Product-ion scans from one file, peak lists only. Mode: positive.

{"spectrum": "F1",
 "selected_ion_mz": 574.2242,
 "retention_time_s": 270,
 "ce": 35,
 "msms": [[247.048, 100], [201.079, 13]]}

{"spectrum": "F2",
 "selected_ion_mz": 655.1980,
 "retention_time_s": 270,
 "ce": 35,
 "msms": [[557.172, 16], [557.116, 12], [480.188, 12], [480.144, 7], [479.185, 82], [479.141, 53], [464.035, 13], [463.993, 9], [328.113, 100], [328.087, 56]]}

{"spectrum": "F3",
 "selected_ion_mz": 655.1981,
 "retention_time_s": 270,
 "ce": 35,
 "msms": [[557.172, 3], [504.155, 5], [504.108, 4], [480.188, 28], [480.144, 18], [479.141, 95], [479.112, 2], [329.116, 18], [329.091, 9], [328.088, 100]]}

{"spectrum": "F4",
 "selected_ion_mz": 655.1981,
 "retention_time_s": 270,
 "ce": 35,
 "msms": [[504.155, 2], [480.188, 15], [480.144, 10], [479.141, 51], [329.116, 9], [329.091, 5], [328.113, 100]]}

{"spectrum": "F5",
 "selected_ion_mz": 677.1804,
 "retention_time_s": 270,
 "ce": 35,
 "msms": [[659.187, 5], [502.158, 27], [502.111, 18], [501.108, 100], [368.095, 22], [368.066, 12], [351.099, 5], [350.096, 55], [350.068, 25], [350.052, 4]]}

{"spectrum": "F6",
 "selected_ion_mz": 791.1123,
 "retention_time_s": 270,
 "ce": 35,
 "msms": [[694.160, 4], [694.056, 4], [693.080, 100]]}

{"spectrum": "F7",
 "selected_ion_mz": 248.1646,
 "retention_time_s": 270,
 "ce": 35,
 "msms": [[234.018, 3], [233.999, 4], [233.115, 100]]}

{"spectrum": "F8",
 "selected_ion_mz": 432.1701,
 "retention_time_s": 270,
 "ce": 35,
 "msms": [[389.183, 6], [388.180, 37], [353.041, 4], [352.035, 14], [335.031, 4], [309.053, 5], [256.117, 4], [231.099, 5], [230.096, 100], [186.106, 37]]}

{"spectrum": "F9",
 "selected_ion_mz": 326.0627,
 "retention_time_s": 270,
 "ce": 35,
 "msms": [[309.023, 64], [308.061, 50], [307.938, 40], [284.100, 75], [280.105, 93], [280.085, 50], [266.088, 85], [266.068, 70], [254.048, 46], [200.053, 100]]}

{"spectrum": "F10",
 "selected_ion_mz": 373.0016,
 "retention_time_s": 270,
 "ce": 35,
 "msms": [[369.002, 9], [351.984, 10], [350.991, 100], [349.985, 75], [332.980, 46], [331.975, 37], [199.108, 12], [198.113, 40], [197.091, 6], [197.079, 9]]}

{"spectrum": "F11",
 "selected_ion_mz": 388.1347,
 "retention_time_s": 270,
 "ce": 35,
 "msms": [[328.961, 2], [328.949, 3], [328.001, 100], [152.090, 87]]}

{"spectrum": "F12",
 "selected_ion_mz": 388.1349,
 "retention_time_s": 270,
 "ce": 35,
 "msms": [[329.036, 2], [329.001, 2], [328.009, 100], [152.042, 75]]}

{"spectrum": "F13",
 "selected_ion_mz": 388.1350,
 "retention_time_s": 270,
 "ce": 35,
 "msms": [[329.061, 2], [328.990, 3], [328.010, 100], [152.017, 71]]}

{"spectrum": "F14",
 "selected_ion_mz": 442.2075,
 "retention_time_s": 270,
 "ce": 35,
 "msms": [[425.199, 10], [424.197, 15], [381.073, 5], [372.041, 9], [364.069, 5], [363.062, 14], [267.179, 37], [267.121, 5], [267.084, 4], [266.175, 100]]}

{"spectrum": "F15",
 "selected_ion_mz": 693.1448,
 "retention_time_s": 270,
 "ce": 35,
 "msms": [[675.167, 4], [675.093, 3], [517.085, 100], [385.077, 3], [384.073, 23], [366.062, 11], [330.039, 2], [324.049, 3], [304.058, 3], [278.022, 3]]}

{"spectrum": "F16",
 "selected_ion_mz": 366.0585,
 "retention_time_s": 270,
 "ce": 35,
 "msms": [[366.062, 100], [348.050, 24], [330.039, 28], [324.049, 58], [324.025, 31], [304.058, 39], [278.041, 34], [278.022, 32], [190.030, 86], [190.020, 32]]}

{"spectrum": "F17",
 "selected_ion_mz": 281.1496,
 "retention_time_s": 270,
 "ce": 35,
 "msms": [[211.135, 7], [210.128, 4], [191.081, 6], [152.070, 3], [150.077, 3], [148.095, 6], [147.092, 100], [134.096, 13]]}

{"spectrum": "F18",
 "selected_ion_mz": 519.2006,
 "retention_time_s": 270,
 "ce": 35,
 "msms": [[386.078, 8], [385.077, 7], [385.044, 5], [384.073, 4], [368.067, 5], [367.065, 4], [343.140, 7], [193.113, 5], [192.109, 100], [175.082, 65]]}

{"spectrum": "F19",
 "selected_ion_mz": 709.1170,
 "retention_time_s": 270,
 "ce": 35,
 "msms": [[612.199, 5], [534.111, 7], [533.147, 6], [533.107, 100], [533.056, 9], [383.038, 8], [383.006, 5], [382.060, 5], [382.035, 88], [224.005, 10]]}

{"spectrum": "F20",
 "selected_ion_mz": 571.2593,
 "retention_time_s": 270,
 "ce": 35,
 "msms": [[508.232, 10], [507.731, 47], [507.230, 100], [477.219, 4], [473.905, 30], [435.965, 4], [407.080, 6], [321.934, 4], [287.946, 4], [286.140, 7]]}

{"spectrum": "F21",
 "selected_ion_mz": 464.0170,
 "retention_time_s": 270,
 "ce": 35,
 "msms": [[445.911, 3], [365.962, 13], [287.934, 100]]}

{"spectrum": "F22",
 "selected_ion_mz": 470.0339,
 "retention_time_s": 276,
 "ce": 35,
 "msms": [[372.079, 6], [372.049, 4], [351.099, 9], [351.071, 5], [350.118, 5], [350.096, 100], [299.094, 5], [299.072, 2], [293.072, 3]]}

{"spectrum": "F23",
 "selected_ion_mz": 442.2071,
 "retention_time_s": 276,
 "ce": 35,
 "msms": [[425.199, 8], [424.196, 52], [401.035, 3], [400.032, 22], [383.025, 15], [382.022, 100], [266.175, 16], [248.163, 2], [224.000, 4]]}

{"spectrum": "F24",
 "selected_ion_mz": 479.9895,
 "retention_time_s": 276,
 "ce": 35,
 "msms": [[400.046, 25], [400.012, 16], [383.038, 23], [383.006, 14], [381.983, 9], [381.027, 11], [321.978, 13], [303.966, 100], [303.944, 56], [224.006, 15]]}

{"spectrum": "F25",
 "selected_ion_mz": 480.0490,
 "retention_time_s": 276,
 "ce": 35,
 "msms": [[383.113, 4], [383.084, 13], [382.081, 100], [365.102, 10], [330.964, 8], [312.954, 8], [303.006, 5], [284.995, 11], [268.963, 3], [250.953, 4]]}

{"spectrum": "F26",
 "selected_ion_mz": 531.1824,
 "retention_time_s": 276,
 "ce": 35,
 "msms": [[451.898, 21], [451.015, 9], [433.103, 8], [433.055, 7], [433.007, 6], [380.119, 10], [372.952, 6], [355.100, 10], [204.087, 100], [186.076, 22]]}

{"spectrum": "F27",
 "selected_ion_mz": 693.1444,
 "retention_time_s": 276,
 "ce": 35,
 "msms": [[518.138, 14], [518.088, 9], [517.085, 100], [384.074, 32], [384.042, 18], [366.062, 25], [366.033, 15], [306.037, 11], [306.015, 6], [278.041, 9]]}

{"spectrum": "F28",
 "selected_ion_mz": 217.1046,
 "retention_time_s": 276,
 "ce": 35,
 "msms": [[200.092, 41], [200.038, 17], [199.053, 92], [198.112, 37], [198.076, 18], [181.049, 22], [176.070, 18], [172.097, 40], [159.029, 82], [141.018, 100]]}

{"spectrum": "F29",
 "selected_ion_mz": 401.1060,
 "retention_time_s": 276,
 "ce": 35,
 "msms": [[373.914, 4], [320.841, 3], [268.104, 9], [226.142, 2], [226.078, 5], [225.108, 5], [225.073, 100], [225.037, 4], [224.092, 8], [166.053, 2]]}

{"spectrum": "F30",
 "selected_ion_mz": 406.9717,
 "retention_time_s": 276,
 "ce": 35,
 "msms": [[383.936, 15], [358.049, 24], [347.946, 29], [340.038, 70], [328.019, 20], [327.014, 100], [322.027, 13], [310.012, 16], [234.030, 22], [230.117, 25]]}
